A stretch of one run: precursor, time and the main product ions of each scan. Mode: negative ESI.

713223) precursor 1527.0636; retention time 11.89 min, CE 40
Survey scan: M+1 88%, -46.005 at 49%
ions = {771.518: 100, 745.500: 21, 581.999: 17, 445.020: 14, 736.568: 11, 248.968: 11, 281.252: 10, 462.196: 9, 507.254: 9, 746.514: 9, 294.986: 8, 228.990: 8, 1269.078: 7, 859.529: 7, 285.013: 7, 926.023: 6, 1361.988: 6, 907.121: 6, 595.102: 6, 746.053: 6, 809.537: 5, 749.547: 5, 869.003: 5, 1347.105: 5, 1031.109: 4, 1422.893: 4, 254.218: 4, 1093.862: 4}

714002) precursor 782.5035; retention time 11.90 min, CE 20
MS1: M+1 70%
ions = {695.467: 100, 782.498: 81, 255.229: 55, 722.507: 53, 439.229: 46, 259.245: 39, 401.047: 32, 464.309: 27, 391.229: 26, 306.254: 23, 450.995: 23, 409.235: 22, 553.044: 22, 434.998: 19, 375.022: 18, 422.080: 18, 447.008: 18, 457.238: 17, 472.012: 16, 439.990: 16, 424.992: 15, 484.011: 15, 540.988: 15, 251.795: 14, 407.019: 12, 570.064: 12, 254.224: 11, 679.072: 10}

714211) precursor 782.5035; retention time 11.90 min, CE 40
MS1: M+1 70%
ions = {255.234: 100, 152.996: 46, 307.259: 28, 337.013: 26, 376.997: 21, 436.282: 20, 279.263: 18, 196.033: 17, 531.064: 17, 504.993: 17, 445.008: 17, 137.002: 15, 480.304: 15, 305.246: 15, 140.996: 13, 259.238: 12, 545.018: 12, 494.008: 12, 464.304: 12, 409.229: 12, 253.222: 10, 488.974: 10, 303.231: 10, 392.993: 9, 448.982: 9, 589.015: 9, 407.424: 8, 478.971: 8}

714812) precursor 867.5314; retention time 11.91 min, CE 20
ions = {867.531: 100, 171.103: 33, 423.388: 33, 288.997: 31, 745.549: 31, 143.072: 30, 740.913: 29, 392.077: 28, 847.093: 25, 681.995: 21, 743.047: 19, 378.971: 19, 676.033: 19, 292.978: 18, 803.144: 18, 543.023: 18, 798.574: 17, 787.078: 16, 381.335: 16, 707.031: 16, 112.985: 15, 731.658: 15, 840.042: 15, 654.565: 14, 393.338: 13, 723.470: 13, 350.007: 13, 803.996: 13}

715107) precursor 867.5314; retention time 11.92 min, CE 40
ions = {867.531: 100, 329.245: 56, 127.043: 50, 531.474: 45, 241.013: 42, 477.981: 39, 279.229: 36, 232.980: 34, 303.232: 33, 785.782: 29, 401.257: 29, 381.332: 27, 650.674: 26, 560.985: 26, 395.999: 26, 688.001: 25, 554.981: 24, 223.000: 23, 490.026: 22, 502.996: 22, 305.121: 21, 445.987: 18, 591.570: 18, 516.986: 16, 671.671: 16, 424.978: 16, 525.401: 15, 323.986: 14}

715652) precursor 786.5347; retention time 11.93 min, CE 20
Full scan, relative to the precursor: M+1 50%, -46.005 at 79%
ions = {786.532: 100, 726.536: 54, 279.229: 32, 527.014: 32, 296.266: 28, 513.991: 24, 460.009: 24, 435.021: 22, 280.241: 22, 455.006: 21, 725.529: 21, 602.994: 20, 681.104: 19, 727.029: 19, 419.006: 19, 275.772: 19, 324.990: 17, 416.990: 15, 583.034: 15, 252.990: 14, 253.215: 13, 118.992: 13, 282.252: 13, 418.245: 13, 683.218: 12, 714.510: 12, 571.004: 12, 472.043: 11}

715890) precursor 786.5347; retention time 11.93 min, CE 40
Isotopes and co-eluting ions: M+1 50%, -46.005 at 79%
ions = {305.233: 100, 282.259: 85, 265.217: 84, 209.021: 82, 207.003: 75, 563.088: 75, 256.234: 70, 253.217: 69, 319.257: 62, 504.979: 59, 558.986: 58, 293.250: 58, 492.278: 58, 281.245: 56, 254.224: 55, 248.991: 55, 393.000: 49, 225.081: 49, 327.230: 48, 373.044: 48, 288.264: 47, 167.033: 45, 497.972: 38, 283.245: 37, 438.297: 37, 307.271: 36, 547.979: 33, 282.240: 32}

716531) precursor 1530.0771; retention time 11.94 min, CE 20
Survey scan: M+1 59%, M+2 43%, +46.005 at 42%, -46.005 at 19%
ions = {774.527: 100, 1530.076: 65, 747.510: 40, 619.987: 39, 675.200: 34, 773.538: 34, 748.207: 31, 344.992: 28, 706.045: 27, 1426.044: 26, 834.516: 25, 714.506: 25, 1265.050: 23, 756.514: 23, 809.523: 20, 1197.031: 19, 801.534: 19, 779.491: 18, 758.496: 17, 828.562: 17, 800.541: 16, 724.478: 15, 757.051: 15, 792.526: 15, 1164.049: 14, 1422.386: 14, 108.050: 13, 774.046: 12}

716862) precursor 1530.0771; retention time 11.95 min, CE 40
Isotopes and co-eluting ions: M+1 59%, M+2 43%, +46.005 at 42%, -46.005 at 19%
ions = {281.250: 100, 773.521: 70, 774.536: 63, 992.045: 27, 372.991: 26, 828.562: 25, 800.527: 23, 510.289: 22, 373.220: 22, 1170.447: 21, 826.554: 21, 741.521: 21, 772.519: 20, 1246.029: 18, 507.003: 18, 775.529: 16, 733.429: 16, 676.500: 16, 456.174: 15, 723.513: 15, 1487.112: 15, 722.423: 14, 841.535: 13, 253.213: 13, 533.009: 13, 1490.081: 13, 740.526: 12, 751.548: 11}

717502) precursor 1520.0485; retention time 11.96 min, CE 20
ions = {1520.037: 100, 747.522: 97, 772.521: 90, 773.530: 73, 748.525: 53, 114.256: 53, 746.498: 52, 788.163: 51, 1071.986: 46, 745.497: 45, 801.539: 42, 1376.503: 39, 744.541: 30, 774.532: 28, 1348.778: 27, 253.963: 21, 1297.114: 19, 775.536: 19, 771.512: 19, 725.501: 18, 692.988: 16, 748.359: 14, 859.522: 14, 1133.060: 13, 829.567: 13, 704.520: 12, 1500.164: 11, 771.004: 11}

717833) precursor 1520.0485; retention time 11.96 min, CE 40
ions = {747.518: 100, 771.516: 89, 773.539: 62, 281.252: 57, 745.500: 37, 1000.992: 23, 772.521: 23, 701.507: 23, 749.516: 22, 612.651: 22, 830.581: 22, 461.003: 21, 379.165: 20, 873.590: 20, 255.233: 19, 786.527: 17, 1039.510: 17, 740.505: 17, 1071.002: 17, 644.058: 15, 714.497: 15, 748.517: 14, 1028.477: 14, 829.547: 14, 774.529: 14, 828.566: 14, 1112.938: 14, 1500.123: 13}

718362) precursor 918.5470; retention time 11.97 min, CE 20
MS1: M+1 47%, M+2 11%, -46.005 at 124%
ions = {112.986: 100, 783.040: 19, 524.511: 15, 858.530: 13, 755.041: 13, 594.999: 13, 509.005: 12, 858.970: 10, 753.030: 10, 850.572: 9, 734.999: 9, 291.000: 9, 634.975: 8, 348.988: 8, 795.104: 8, 855.026: 7, 813.023: 6, 836.999: 6, 327.225: 6, 439.994: 6, 801.005: 5, 817.569: 5, 874.991: 4, 541.008: 4, 549.015: 4, 853.912: 4, 851.109: 4, 775.010: 3}

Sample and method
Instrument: Agilent 6560 Ion Mobility
Run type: pooled QC
Method: negative mode, DDA, reversed phase lipidomics
Sample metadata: chromatography: Reversed phase; Thermo Hypersil GOLD aQ (100 x 2.1mm,1.9um); material: Kidney
Title: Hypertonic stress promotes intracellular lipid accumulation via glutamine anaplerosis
